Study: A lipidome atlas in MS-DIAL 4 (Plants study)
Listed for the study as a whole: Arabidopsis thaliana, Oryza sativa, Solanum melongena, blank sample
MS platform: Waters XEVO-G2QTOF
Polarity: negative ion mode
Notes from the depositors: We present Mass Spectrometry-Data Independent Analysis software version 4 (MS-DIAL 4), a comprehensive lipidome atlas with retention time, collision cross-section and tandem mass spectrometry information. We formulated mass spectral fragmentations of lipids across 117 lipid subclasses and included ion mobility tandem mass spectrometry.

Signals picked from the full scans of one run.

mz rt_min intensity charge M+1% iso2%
144.9236 12.86 3.4e2 - - -
169.8763 12.86 2.7e2 - - -
697.4871 12.87 3.1e2 - - -
226.9028 12.87 2.9e2 - - -
320.7139 12.87 4.7e2 - - -
695.4693 12.88 7.3e2 - - -
693.4568 12.88 3.9e2 - - -
150.0663 12.89 3.9e2 - - -
148.0522 12.89 3.4e2 - - -
261.8936 12.90 2.7e2 - - -
144.8814 12.90 6.4e2 - - -
125.0353 12.91 3.6e2 - - -
134.0371 12.91 2.7e2 - - -
219.8457 12.92 5.6e2 - - -
669.4477 12.93 5.4e2 - - -
221.8413 12.93 4.3e2 - - -
231.9354 12.93 2.8e2 - - -
320.7184 12.94 4.5e2 - - -
148.0541 12.94 2.7e2 - - -
981.5774 12.94 2.5e2 - - -
821.5402 12.95 3.2e2 - - -
130.9675 12.95 2.6e2 - - -
159.9802 12.95 2.5e2 - - -
187.9412 12.95 2.4e2 - - -
144.9239 12.96 4.0e2 - - -
229.8808 12.96 3.5e2 - - -
693.4497 12.96 2.9e2 - - -
146.9660 12.97 4.6e2 - - -
148.0511 12.97 3.6e2 - - -
815.5044 12.97 3.1e2 - - -
321.9028 12.98 2.8e2 - - -
142.8791 12.98 3.6e2 - - -
671.4738 12.98 3.4e2 - - -
938.5121 12.98 2.5e2 - - -
106.0397 12.99 4.0e2 - - -
110.0432 12.99 3.4e2 - - -
188.9718 12.99 3.4e2 - - -
672.4733 13.00 3.2e2 - - -
112.9983 13.00 2.7e2 - - -
671.4640 13.01 3.7e2 - - -
189.8606 13.01 2.7e2 - - -
320.7172 13.01 3.7e2 - - -
162.8410 13.01 2.6e2 - - -
819.5197 13.02 4.4e2 - - -
229.8718 13.02 3.4e2 - - -
324.7128 13.03 3.0e2 - - -
164.8368 13.03 4.0e2 - - -
137.0090 13.03 2.7e2 - - -
110.0351 13.03 2.6e2 - - -
136.0509 13.04 3.1e2 - - -
320.7202 13.04 3.9e2 - - -
123.0566 13.04 3.6e2 - - -
221.8442 13.06 3.9e2 - - -
255.8293 13.06 2.4e2 - - -
182.8374 13.06 3.4e2 - - -
318.9290 13.06 3.0e2 - - -
279.8583 13.07 2.9e2 - - -
695.4651 13.07 2.6e2 - - -
146.9653 13.07 4.3e2 - - -
304.9137 13.07 3.4e2 - - -
148.0506 13.07 2.5e2 - - -
324.7154 13.07 2.4e2 - - -
144.8828 13.07 2.7e2 - - -
110.0366 13.08 3.0e2 - - -
255.8238 13.08 2.4e2 - - -
113.0006 13.09 2.6e2 - - -
106.0404 13.09 4.2e2 - - -
146.9611 13.09 3.0e2 - - -
162.8401 13.11 2.8e2 - - -
134.0354 13.11 5.0e2 - - -
124.0529 13.12 4.5e2 - - -
671.4699 13.12 4.0e2 - - -
110.0421 13.12 2.5e2 - - -
304.9066 13.12 4.0e2 - - -
320.7166 13.13 4.8e2 - - -
123.0543 13.13 3.4e2 - - -
206.9746 13.14 2.8e2 - - -
226.9013 13.14 2.6e2 - - -
261.8927 13.15 3.8e2 - - -
210.9471 13.15 3.7e2 - - -
321.9030 13.15 2.7e2 - - -
249.9784 13.15 3.3e2 - - -
256.9558 13.15 3.2e2 - - -
322.7120 13.15 2.9e2 - - -
137.0104 13.15 2.5e2 - - -
318.7187 13.16 3.6e2 - - -
112.9998 13.16 3.3e2 - - -
162.8394 13.17 4.3e2 - - -
695.4716 13.17 3.4e2 - - -
239.9022 13.18 3.2e2 - - -
124.0496 13.18 4.8e2 - - -
125.0338 13.18 2.4e2 - - -
124.0542 13.19 3.6e2 - - -
187.9434 13.19 3.3e2 - - -
178.9764 13.19 2.4e2 - - -
146.9642 13.19 3.8e2 - - -
142.8837 13.20 4.1e2 - - -
168.0023 13.20 4.1e2 - - -
257.8174 13.20 3.1e2 - - -
187.8581 13.21 4.4e2 - - -
187.8613 13.21 5.0e2 - - -
322.7169 13.21 4.8e2 - - -
113.0019 13.22 2.8e2 - - -
162.8370 13.23 5.0e2 - - -
142.8827 13.23 3.5e2 - - -
210.9474 13.24 5.2e2 - - -
144.8830 13.24 3.7e2 - - -
322.7103 13.24 3.4e2 - - -
150.0652 13.24 3.7e2 - - -
178.9784 13.24 3.2e2 - - -
215.8697 13.24 2.7e2 - - -
239.8997 13.24 2.5e2 - - -
341.0516 13.24 2.4e2 - - -
180.9245 13.25 4.9e2 - - -
106.0360 13.25 3.9e2 - - -
148.0521 13.26 3.6e2 - - -
322.7164 13.27 4.1e2 - - -
320.7194 13.27 3.7e2 - - -
142.8805 13.27 2.8e2 - - -
136.0504 13.28 5.8e2 - - -
341.0509 13.29 4.0e2 - - -
249.9774 13.29 2.6e2 - - -
106.0408 13.29 5.9e2 - - -
162.8389 13.29 4.8e2 - - -
124.0507 13.29 3.5e2 - - -
313.9683 13.30 2.7e2 - - -
320.7168 13.30 4.4e2 - - -
206.9733 13.31 7.1e2 - - -
322.7113 13.31 3.2e2 - - -
255.8251 13.31 3.9e2 - - -
180.8963 13.31 2.8e2 - - -
160.8418 13.31 6.6e2 - - -
102.9462 13.32 2.8e2 - - -
132.8701 13.32 3.0e2 - - -
257.8182 13.32 2.9e2 - - -
125.8742 13.32 2.7e2 - - -
221.8425 13.33 5.5e2 - - -
305.9372 13.33 2.8e2 - - -
100.9332 13.34 4.7e2 - - -
182.9264 13.34 2.8e2 - - -
182.8352 13.34 2.4e2 - - -
144.8859 13.34 3.0e2 - - -
299.0046 13.34 2.6e2 - - -
134.8680 13.34 3.0e2 - - -
136.0532 13.34 3.0e2 - - -
127.8702 13.34 3.0e2 - - -
178.9754 13.35 4.8e2 - - -
144.8789 13.35 2.7e2 - - -
249.9804 13.35 3.2e2 - - -
205.8377 13.35 2.5e2 - - -
187.8640 13.36 5.2e2 - - -
189.8607 13.36 3.1e2 - - -
148.0529 13.36 2.4e2 - - -
146.9660 13.36 3.7e2 - - -
132.8661 13.36 3.6e2 - - -
305.9355 13.36 2.8e2 - - -
178.9777 13.37 6.8e2 - - -
123.0575 13.37 2.7e2 - - -
221.8425 13.38 4.5e2 - - -
190.9269 13.39 4.4e2 - - -
261.8938 13.39 2.9e2 - - -
174.9583 13.39 4.3e2 - - -
187.8600 13.39 6.9e2 - - -
110.0387 13.39 2.9e2 - - -
182.9227 13.39 2.8e2 - - -
144.8812 13.40 4.6e2 - - -
229.8745 13.40 3.2e2 - - -
207.8368 13.41 3.0e2 - - -
142.8806 13.41 2.8e2 - - -
134.0362 13.41 2.6e2 - - -
180.9260 13.41 2.4e2 - - -
224.9005 13.41 2.4e2 - - -
239.9001 13.41 4.4e2 - - -
127.8687 13.41 2.5e2 - - -
249.9813 13.42 3.3e2 - - -
215.8721 13.42 2.4e2 - - -
341.0488 13.42 4.5e2 - - -
124.0519 13.42 2.9e2 - - -
322.7159 13.43 4.7e2 - - -
180.9238 13.43 4.1e2 - - -
123.0546 13.43 2.6e2 - - -
134.8686 13.44 2.9e2 - - -
195.8131 13.45 2.6e2 - - -
206.9734 13.45 6.1e2 - - -
123.0577 13.45 2.5e2 - - -
162.8356 13.46 3.6e2 - - -
142.8816 13.46 3.5e2 - - -
239.9048 13.46 2.9e2 - - -
206.9711 13.47 5.5e2 - - -
162.8407 13.47 5.3e2 - - -
146.9670 13.47 4.2e2 - - -
256.9561 13.47 6.6e2 - - -
210.9489 13.47 5.7e2 - - -
189.8588 13.47 4.5e2 - - -
174.9584 13.47 4.2e2 - - -
124.0550 13.47 2.6e2 - - -
180.9758 13.48 2.8e2 - - -
100.9328 13.48 5.0e2 - - -
190.9278 13.49 2.5e2 - - -
221.8406 13.49 4.6e2 - - -
